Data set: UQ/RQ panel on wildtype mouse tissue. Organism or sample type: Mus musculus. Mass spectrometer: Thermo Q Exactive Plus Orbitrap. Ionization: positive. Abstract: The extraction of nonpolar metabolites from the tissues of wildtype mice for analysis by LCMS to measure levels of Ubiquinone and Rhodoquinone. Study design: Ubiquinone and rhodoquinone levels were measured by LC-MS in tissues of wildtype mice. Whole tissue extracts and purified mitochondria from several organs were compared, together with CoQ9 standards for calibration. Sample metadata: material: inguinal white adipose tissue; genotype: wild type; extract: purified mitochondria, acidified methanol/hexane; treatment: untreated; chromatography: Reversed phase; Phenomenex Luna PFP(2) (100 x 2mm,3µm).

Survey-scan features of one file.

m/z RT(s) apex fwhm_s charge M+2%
815.7 165 1.8e4 3 - -
760.6 166 6.8e4 2 - -
663.5 166 1.0e5 1 - -
620.4 166 2.3e4 19 - -
605.5 166 1.6e4 1 1 -
758.6 166 1.1e5 1 - -
836.5 167 4.0e4 40 - -
758.6 167 1.1e5 1 - -
663.5 167 1.0e5 1 - -
760.6 167 7.5e4 2 1 -
605.5 167 1.8e4 3 1 -
834.2 168 1.8e4 132 - -
783.6 168 7.9e4 4 - -
783.6 169 9.2e4 1 - -
760.6 169 7.8e4 1 1 -
680.5 169 3.8e4 1 - -
815.7 169 1.9e4 2 - -
663.5 169 1.1e5 2 - -
928.8 169 3.0e4 3 - -
732.6 169 6.9e4 2 - -
672.5 169 3.8e4 2 - -
815.7 170 1.9e4 1 - -
833.6 170 1.7e4 2 - -
732.6 170 6.7e4 1 1 -
671.5 170 9.6e4 2 - -
766.6 170 3.1e4 4 - -
630.5 170 1.6e4 2 - -
605.5 170 1.7e4 1 1 -
833.6 170 1.6e4 1 - -
754.5 170 2.2e4 2 - -
928.8 171 4.0e4 1 - -
760.6 171 1.1e5 2 1 -
834.6 171 5.3e4 3 - -
663.5 171 1.1e5 1 - -
781.6 171 2.8e4 5 - -
856.6 171 1.7e4 5 - -
732.6 171 8.2e4 1 1 -
754.5 171 2.6e4 2 1 -
815.7 171 2.1e4 1 - -
833.6 171 2.0e4 2 - -
766.6 172 3.2e4 3 - -
756.6 172 2.6e4 3 1 -
760.6 172 1.2e5 2 - -
828.6 172 1.1e5 3 1 -
732.6 172 9.0e4 2 - -
804.6 172 7.6e4 5 1 -
830.6 172 6.3e4 5 1 -
834.6 172 6.2e4 3 - -
928.8 172 4.4e4 1 - -
648.5 172 2.7e4 4 1 -
630.5 172 2.3e4 3 1 -
811.6 172 2.1e4 6 - -
789.6 172 2.0e4 6 - -
780.6 172 6.0e4 5 - -
836.5 172 3.3e4 5 - -
833.6 172 1.7e4 2 - -
756.6 172 2.2e4 1 - -
815.7 173 2.0e4 3 - -
605.5 173 1.7e4 1 - -
760.6 173 8.7e4 3 1 -
605.5 173 1.8e4 2 - -
680.5 174 3.6e4 9 - -
663.5 174 1.1e5 1 - -
766.6 174 3.4e4 6 - -
605.5 175 1.6e4 0 - -
605.5 175 1.9e4 2 - -
686.2 175 2.4e4 41 - -
807.6 176 1.1e5 2 - -
760.6 176 6.6e4 1 - -
663.5 176 1.1e5 1 - -
834.6 176 3.1e4 4 - -
663.5 177 1.2e5 2 - -
758.6 177 1.2e5 2 - -
928.8 179 2.6e4 3 - -
760.6 179 7.0e4 2 - -
663.5 179 9.3e4 1 - -
605.5 180 1.5e4 1 - -
760.6 180 6.3e4 2 - -
815.7 180 1.7e4 1 - -
663.5 181 9.7e4 17 - -
928.8 181 2.5e4 2 1 -
836.5 183 3.9e4 32 - -
928.8 184 2.7e4 5 1 -
815.7 185 1.7e4 7 - -
834.6 187 3.2e4 16 - -
605.5 189 1.8e4 4 - -
761.6 189 3.0e4 14 - -
760.6 192 6.7e4 4 - -
837.5 192 2.0e4 25 - -
680.5 196 2.6e4 20 - -
815.7 196 1.9e4 3 - -
605.5 196 1.5e4 6 - -
760.6 197 7.1e4 6 - -
928.8 199 2.8e4 6 - -
815.7 199 1.8e4 7 - -
782.6 199 1.2e5 4 - -
686.3 200 2.0e4 3 - -
760.6 202 6.8e4 4 - -
605.5 205 1.8e4 7 - -
928.8 206 2.6e4 16 - -
663.5 207 9.7e4 4 - -
761.6 207 2.7e4 2 - -
782.6 210 1.1e5 6 - -
761.6 210 3.2e4 16 - -
809.6 213 5.8e4 17 - -
605.5 213 1.6e4 5 - -
663.5 214 1.0e5 10 - -
760.6 214 7.3e4 4 - -
663.5 220 1.1e5 3 - -
605.5 220 1.8e4 9 - -
815.7 221 1.7e4 4 - -
760.6 223 7.6e4 9 - -
815.7 223 1.7e4 3 - -
782.6 224 1.1e5 4 - -
663.5 224 1.0e5 4 - -
836.5 227 3.7e4 22 - -
605.5 227 1.8e4 4 - -
782.6 227 1.2e5 4 1 -
663.5 229 1.1e5 7 - -
760.6 229 9.5e4 4 1 -
732.6 230 5.2e4 53 - -
928.8 230 3.4e4 12 - -
628.5 230 1.7e4 23 - -
815.7 231 1.9e4 6 - -
759.6 232 1.0e5 6 - -
834.6 232 5.6e4 38 - -
734.6 232 5.3e4 59 - -
732.6 233 1.1e5 3 1 -
620.4 233 3.3e4 16 - -
605.5 233 2.4e4 5 - -
644.5 233 2.0e4 9 - -
870.7 233 1.6e4 2 - -
835.6 234 6.4e4 4 - -
837.5 234 3.0e4 36 - -
627.5 234 2.0e4 55 - -
663.5 234 1.2e5 5 - -
900.7 234 8.8e4 3 1 -
675.6 234 6.1e4 2 1 -
680.5 234 4.1e4 37 - -
804.6 235 1.0e5 4 1 -
832.6 235 7.9e4 4 1 -
786.6 235 7.8e4 10 1 -
954.8 235 6.2e4 8 1 -
886.8 235 4.4e4 7 1 21
688.5 235 2.6e4 9 - -
614.5 235 1.8e4 2 - -
692.5 235 1.8e4 6 - -
860.8 235 1.7e4 4 - -
830.6 235 1.2e5 4 1 -
788.6 235 1.1e5 12 1 -
872.7 235 8.7e4 10 1 -
792.6 235 6.5e4 14 - -
766.6 235 5.6e4 12 - -
902.8 235 5.3e4 10 1 -
756.6 235 4.4e4 4 1 -
820.6 235 4.3e4 10 1 23
754.5 235 3.9e4 4 1 -
815.7 235 3.9e4 11 1 22
926.8 235 3.5e4 10 1 -
950.8 235 3.3e4 4 1 -
856.6 235 3.3e4 4 1 -
894.7 235 2.7e4 4 - -
870.7 235 2.5e4 8 1 -
858.7 235 2.4e4 9 - -
952.8 235 2.2e4 5 1 -
922.7 235 2.0e4 4 1 -
813.7 235 2.0e4 11 - -
914.8 235 1.9e4 12 1 -
716.5 235 1.9e4 5 - -
730.6 235 1.8e4 4 - -
976.8 235 1.7e4 4 - -
978.8 235 1.6e4 5 - -
884.7 235 1.6e4 5 1 -
664.5 236 9.5e4 12 - -
680.5 237 4.7e4 6 1 -
774.6 237 1.6e4 7 - -
612.5 237 1.5e4 4 - -
836.5 237 6.0e4 16 - -
605.6 237 3.6e4 9 1 -
603.5 238 2.1e4 9 - -
816.7 238 1.6e4 9 - -
663.5 239 1.1e5 3 - -
762.6 239 3.5e4 4 - -
644.5 239 4.3e4 6 1 -
837.5 239 3.4e4 4 - -
619.4 239 1.8e4 8 - -
678.5 240 6.8e4 9 - -
600.5 240 3.7e4 7 1 -
656.5 240 2.1e4 4 1 -
929.8 240 7.6e4 7 - -
900.7 240 6.4e4 7 - -
767.6 240 3.8e4 13 - -
886.8 240 2.7e4 4 1 27
796.6 240 2.4e4 10 - -
628.5 241 5.6e4 7 - -
672.5 241 5.5e4 7 - -
702.5 241 3.4e4 7 - -
693.5 241 2.5e4 4 - -
640.5 241 1.6e4 4 - -
648.5 242 3.3e4 4 - -
